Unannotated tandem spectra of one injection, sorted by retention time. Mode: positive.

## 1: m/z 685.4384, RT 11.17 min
685.433	100
439.222	5
324.879	5
301.895	5
237.109	5
189.053	6
184.887	5
80.948	5

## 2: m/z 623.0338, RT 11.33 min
623.034	100
558.017	28
541.011	9
540.005	79
477.990	29
475.995	20
457.980	4
455.987	15
416.952	5
415.974	7
413.977	13
393.973	15
353.951	5
351.957	5
331.955	7
289.942	4
248.984	4

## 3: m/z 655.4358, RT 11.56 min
655.433	100
653.382	5
495.260	4
462.306	8
461.301	22
460.294	50
446.288	6
445.271	11
279.151	5
261.074	3
226.950	14
216.918	6
148.980	4
132.987	4

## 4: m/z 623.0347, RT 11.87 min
623.031	100
558.017	28
541.007	7
540.006	70
539.949	5
478.998	3
477.992	29
475.995	9
457.984	5
455.986	8
415.974	10
413.973	10
393.976	9
371.975	3
351.961	3
333.952	4
331.950	5
289.944	3
248.984	4
216.921	8
193.080	4
125.993	3
90.979	4
80.950	5

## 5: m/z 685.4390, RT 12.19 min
685.435	100
683.589	5
683.423	4
683.344	5
467.235	5
379.198	4
295.121	5
288.163	4
267.115	7
243.932	5
226.952	5
216.924	12
158.969	5
137.056	5
124.043	5
90.977	11

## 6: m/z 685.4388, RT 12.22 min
685.434	100
629.315	4
344.867	5
226.953	6
216.921	9
205.040	6
179.072	6
123.040	5
90.977	8

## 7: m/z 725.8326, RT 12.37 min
725.824	11
687.453	10
686.440	40
685.434	100
610.157	6
422.878	8
420.883	6
352.896	8
272.944	6
211.202	5
200.954	5

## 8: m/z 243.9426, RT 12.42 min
148.087	18
124.087	100
116.976	5
107.059	20
83.059	5

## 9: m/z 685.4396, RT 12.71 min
685.437	100
683.626	5
683.579	7
682.355	5
226.950	10
218.922	9
216.922	11
211.092	4
158.965	11
82.945	5

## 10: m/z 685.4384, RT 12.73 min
685.435	100
683.633	11
462.091	5
352.897	5
226.952	14
218.919	11
216.919	11
158.965	9
80.948	8

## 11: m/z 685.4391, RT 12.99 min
685.437	100
683.638	2
477.253	2
420.879	2
407.204	1
248.163	1
243.940	3
226.951	6
218.917	2
216.924	9
158.963	2
118.971	2

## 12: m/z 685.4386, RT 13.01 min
685.435	100
683.640	1
280.902	2
226.951	6
218.918	4
216.919	3
197.079	1
187.993	1
162.997	1
158.964	2
115.969	1
90.977	2

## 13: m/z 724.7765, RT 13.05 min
687.447	12
686.440	49
685.432	100
226.949	9
218.916	4
216.923	4

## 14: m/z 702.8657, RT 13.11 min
430.910	11
362.927	17
294.937	9
227.953	6
226.952	100
200.953	8
158.966	13

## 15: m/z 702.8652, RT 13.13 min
430.913	11
362.925	16
294.942	6
226.951	100
216.925	5
158.963	11
90.979	4

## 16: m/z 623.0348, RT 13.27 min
623.032	100
559.027	4
558.014	29
541.005	8
540.006	90
477.991	32
475.991	18
455.987	12
415.972	10
413.978	10
393.971	15
353.953	5
331.953	8
289.945	4

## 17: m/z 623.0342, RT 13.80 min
623.032	100
558.017	23
541.008	8
540.006	73
478.991	4
477.989	22
475.993	13
457.981	4
455.988	13
415.973	7
413.977	7
393.971	13
351.958	5
331.955	5

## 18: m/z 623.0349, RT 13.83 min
623.032	100
559.020	4
558.017	24
541.011	10
540.007	75
477.990	23
475.995	14
457.984	4
455.988	14
415.971	9
413.978	7
393.971	16
351.961	5
331.956	5
289.944	4

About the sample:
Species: Homo sapiens
MS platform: maXis
Clinical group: Crohn's disease
Material: feces
Data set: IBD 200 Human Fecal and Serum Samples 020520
